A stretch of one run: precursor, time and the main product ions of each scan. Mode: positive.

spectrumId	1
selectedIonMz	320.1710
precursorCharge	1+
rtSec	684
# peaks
100.0480 44
109.1142 8
125.0608 48
126.0601 15
130.9841 24
149.1025 14
158.9273 20
188.0798 43
188.1414 8
188.9197 48
191.0947 14
197.8763 28
198.9322 27
202.9095 100
202.9938 8
204.0502 27
220.9222 62
277.1871 71

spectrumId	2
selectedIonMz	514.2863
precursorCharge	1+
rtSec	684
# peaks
100.0433 100
136.0704 31
140.0708 11
140.0917 6
170.0989 12
173.0710 11
215.1373 20
256.9448 6
268.1211 7
294.8073 31
298.9183 14
335.7310 15
366.0956 14
410.4992 5
450.2427 64
450.3216 11
468.1606 7
472.5277 8

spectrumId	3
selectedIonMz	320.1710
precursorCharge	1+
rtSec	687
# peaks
100.0477 100
100.9042 12
103.9583 11
122.9467 24
134.8367 6
140.9522 9
142.9507 18
142.9922 7
148.8380 10
184.8983 26
185.0574 12
194.8657 13
200.9295 13
202.9083 42
218.0633 34
220.0793 6
240.2152 5
288.0017 6

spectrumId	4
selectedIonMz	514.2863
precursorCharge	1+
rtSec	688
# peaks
100.0403 17
136.0545 6
140.0679 100
148.0784 17
159.1133 27
183.0312 30
273.8446 10
311.0871 32
320.8095 15
329.0779 24
333.1165 5
340.0268 6
343.2177 9
345.2721 5
423.3801 6
428.2410 9
436.9145 5
478.3817 5

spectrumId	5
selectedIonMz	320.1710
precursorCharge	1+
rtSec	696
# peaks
100.0441 100
123.0796 36
124.1180 11
125.0663 10
126.0626 41
140.9626 7
143.0615 8
144.9114 7
144.9360 8
150.9109 12
158.8937 27
165.9656 7
165.9909 6
184.9008 13
197.8542 13
202.9108 51
206.8277 24
220.9160 55

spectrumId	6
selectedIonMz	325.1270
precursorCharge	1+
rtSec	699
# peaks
120.9580 44
122.9954 10
134.9953 7
144.9232 54
144.9846 9
145.0388 6
150.9035 7
179.0982 7
184.9001 14
202.9098 100
214.8610 12
220.9154 54
222.8666 14
227.8739 9
227.9238 12
232.8742 14
254.2162 5
280.8767 7

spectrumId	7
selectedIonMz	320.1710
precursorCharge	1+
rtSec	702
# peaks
100.0500 100
100.0820 19
116.9634 43
119.0967 13
120.9677 23
122.9574 22
163.0732 15
170.8839 43
170.9258 11
180.9098 43
183.0400 13
202.9150 7
212.9689 9
220.9137 66
221.0562 8
230.2147 6
241.9568 36
243.7312 6

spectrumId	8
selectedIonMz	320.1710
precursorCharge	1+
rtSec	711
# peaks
100.0484 67
100.1341 6
100.9305 43
118.0877 43
119.0854 13
142.9422 40
151.9023 8
180.9876 6
184.0320 17
184.8918 59
189.0778 12
198.9278 38
200.8504 6
202.9078 100
202.9907 10
215.8270 21
220.9145 27
223.1730 16

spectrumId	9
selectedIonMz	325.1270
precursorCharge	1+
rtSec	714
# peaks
105.0288 14
105.0642 28
105.9799 8
118.9284 19
136.9306 7
144.9120 58
153.8779 8
164.9289 14
202.9103 55
204.0524 9
211.0670 16
212.8351 44
220.8689 27
220.9156 100
226.9861 5
238.0022 5
285.7538 5
307.9601 6

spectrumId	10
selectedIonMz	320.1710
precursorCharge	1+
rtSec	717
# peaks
100.0459 99
120.0801 28
121.1049 14
129.8786 14
129.9041 11
152.9187 14
160.9591 22
162.9053 12
163.0281 8
172.8645 18
182.9051 22
184.8867 25
185.1328 9
202.9083 100
207.7742 16
210.9250 25
218.9929 70
243.8808 21

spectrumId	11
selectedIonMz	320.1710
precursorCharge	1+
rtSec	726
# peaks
100.0461 100
116.0758 4
122.9461 45
125.0542 15
126.0583 9
143.0674 5
144.0319 5
145.0270 6
145.9932 4
159.8940 17
159.9267 5
199.8353 5
202.9040 20
224.9295 4
230.8620 4
240.8291 24
251.0246 5
317.2003 6

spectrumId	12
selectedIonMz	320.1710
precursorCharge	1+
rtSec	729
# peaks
100.0491 100
121.9490 30
121.9812 12
122.9459 71
130.0677 23
136.0795 9
152.9041 32
161.9341 8
164.8911 31
171.0637 30
176.9442 11
198.9259 33
200.9209 14
202.9095 81
211.1688 9
246.8798 23
285.8464 29
291.8343 27

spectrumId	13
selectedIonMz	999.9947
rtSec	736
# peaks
139.0433 5
235.1208 100
305.9539 7
457.9460 6
497.7259 11
498.6824 50
561.6519 8
566.2467 8
670.8081 6
716.3058 14
748.3834 6
849.0562 6
853.8977 6
892.4038 27
893.3720 6
974.8652 7
980.5549 6
990.7762 25

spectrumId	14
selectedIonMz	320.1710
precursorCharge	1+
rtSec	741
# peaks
100.0482 61
100.1398 4
111.0780 26
111.9867 4
122.9534 10
131.1139 4
140.9547 9
149.0026 13
164.0697 18
188.8930 11
199.9011 5
202.9079 100
220.9226 18
220.9636 5
225.0968 6
240.8534 12
244.8640 16
247.1661 5

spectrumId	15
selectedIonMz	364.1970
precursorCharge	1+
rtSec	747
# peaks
100.0425 15
105.0686 100
107.0407 43
134.8846 20
135.0244 30
136.0676 29
140.9584 18
147.0725 30
152.8965 40
176.8934 46
177.0023 14
200.9110 19
214.8494 43
214.8804 19
229.8676 49
244.8950 18
252.0586 22
326.8592 13

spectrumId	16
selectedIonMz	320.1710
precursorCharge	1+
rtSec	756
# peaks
100.0458 100
100.0900 5
100.9484 26
106.0584 17
108.0804 12
125.0605 22
133.0964 12
142.9156 8
164.9282 18
164.9893 4
174.8950 13
174.9252 9
175.0370 4
198.9309 16
202.9079 19
203.1284 5
210.9144 4
220.9058 7

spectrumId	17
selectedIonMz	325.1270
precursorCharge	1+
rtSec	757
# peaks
105.0806 7
111.0421 100
116.0807 5
132.8995 66
133.0335 6
140.0616 12
143.0168 27
176.8971 69
184.8950 16
192.9282 49
202.9021 29
220.8840 47
220.9158 30
222.8654 5
284.7343 7

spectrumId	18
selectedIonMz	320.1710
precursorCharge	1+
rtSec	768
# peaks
100.0453 100
117.0023 9
120.9759 11
122.9542 21
123.9846 48
143.0741 67
171.0644 44
171.1116 13
172.8604 79
184.9016 16
188.8976 16
193.0864 22
202.9024 65
202.9463 10
214.8549 12
220.9114 19
223.9445 14
244.8760 10

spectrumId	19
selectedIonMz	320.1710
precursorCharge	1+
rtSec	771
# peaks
100.0485 100
112.1124 7
128.0622 18
138.9598 13
140.9572 53
153.0532 25
155.8790 16
159.0768 24
159.1053 11
164.9008 9
171.0690 40
175.9378 14
186.9097 52
198.9350 11
202.9045 96
202.9678 7
203.1964 18
220.9146 27

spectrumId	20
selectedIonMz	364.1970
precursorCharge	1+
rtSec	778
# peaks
136.0599 100
136.1153 7
137.0024 6
146.9609 17
150.0555 12
152.9115 15
174.0699 4
202.9489 5
205.9850 6
232.8748 13
233.1569 16
262.9058 13
273.1522 21
274.8289 12
285.7126 6
286.7693 4
299.8172 5
353.2587 5

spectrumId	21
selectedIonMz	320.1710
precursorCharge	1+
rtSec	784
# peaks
100.0483 100
121.9895 12
123.9979 9
129.9138 6
132.9130 7
140.9751 12
141.0403 5
145.1026 10
174.9150 10
182.9071 16
184.8920 21
188.1399 46
198.9314 62
202.9163 11
203.1558 10
212.8759 7
219.1206 8
240.1411 24

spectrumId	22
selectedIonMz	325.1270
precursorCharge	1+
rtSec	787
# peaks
121.8369 5
122.9695 5
123.1173 13
124.0231 46
128.8669 5
146.9413 31
146.9756 11
149.0461 15
160.9216 21
168.8843 5
173.1599 11
175.0910 5
177.0089 10
202.9115 62
204.1495 4
220.9183 100
232.9586 10
244.8820 8

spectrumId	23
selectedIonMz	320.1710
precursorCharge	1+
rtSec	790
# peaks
100.0447 100
101.0526 28
105.0674 11
110.0852 4
125.0545 43
140.9019 22
141.0745 5
146.9446 14
184.0813 5
184.9035 21
184.9755 5
202.9109 57
205.8297 5
229.0588 4
256.8253 4
287.6964 11
290.7576 5
300.2139 5

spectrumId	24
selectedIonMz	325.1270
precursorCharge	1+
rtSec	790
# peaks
103.0598 29
112.9673 22
133.0997 18
134.9557 34
140.9667 14
159.1107 20
179.0702 32
194.8696 21
202.9102 24
203.1902 10
220.9182 8
220.9440 8
232.8622 100
232.9419 11
244.8780 9
246.8512 7
274.2011 6
292.1552 7

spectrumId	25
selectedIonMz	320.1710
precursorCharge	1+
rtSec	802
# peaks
100.0458 75
101.0524 15
111.8691 34
119.0577 35
119.0963 9
122.9409 5
136.9303 100
137.0573 57
140.9541 37
141.0683 39
144.0936 20
171.0714 17
187.0896 31
200.9332 14
204.0650 9
217.1508 6
240.7454 21
240.8086 6

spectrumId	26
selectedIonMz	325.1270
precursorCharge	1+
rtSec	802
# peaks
103.0113 7
111.0420 44
115.0530 51
116.9722 53
120.8795 20
120.9148 6
122.9969 8
153.0790 6
153.1107 5
159.9186 12
163.1160 7
190.7993 6
202.9075 100
220.9217 41
234.8146 5
239.8250 5
248.8272 12
287.6835 12

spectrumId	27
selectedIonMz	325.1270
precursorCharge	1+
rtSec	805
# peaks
105.0282 5
147.9075 21
148.9110 22
164.0450 3
174.8492 4
178.9153 12
182.9379 6
194.1823 3
196.8864 18
202.9045 100
203.0000 4
205.1050 30
220.9059 18
220.9463 4
221.0908 8
221.1294 3
246.8692 4
280.8559 3

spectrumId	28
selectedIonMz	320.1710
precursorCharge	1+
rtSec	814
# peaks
100.0450 89
100.9366 19
101.1167 10
113.0652 17
120.0842 71
120.1161 17
125.0596 89
128.8696 41
159.8943 32
184.8919 79
186.9104 20
199.1875 18
199.8223 23
202.8973 100
204.9003 9
206.1126 54
220.9201 58
223.8999 11

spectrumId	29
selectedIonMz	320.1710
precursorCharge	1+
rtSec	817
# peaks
100.0457 100
102.0692 6
105.0316 13
111.0444 27
111.0731 7
121.9545 31
147.1207 14
149.8769 6
154.9012 6
159.8882 31
184.8959 49
184.9383 9
188.0359 13
188.0786 7
202.9077 44
234.9315 15
246.8693 6
295.0930 5

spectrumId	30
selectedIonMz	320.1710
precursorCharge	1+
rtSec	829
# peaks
100.0470 100
101.0537 20
101.1153 5
109.1077 12
110.9195 3
111.0432 15
120.8406 3
125.0645 17
158.9095 5
180.9628 19
181.0261 5
182.9258 11
184.8921 8
184.9539 3
185.0497 6
193.2027 4
202.9057 54
242.1264 8

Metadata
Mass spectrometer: 6530 QTOF
Sample: run type: blank
Dataset: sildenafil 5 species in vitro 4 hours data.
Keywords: sildeanfil, meatoblism, 5 speicis
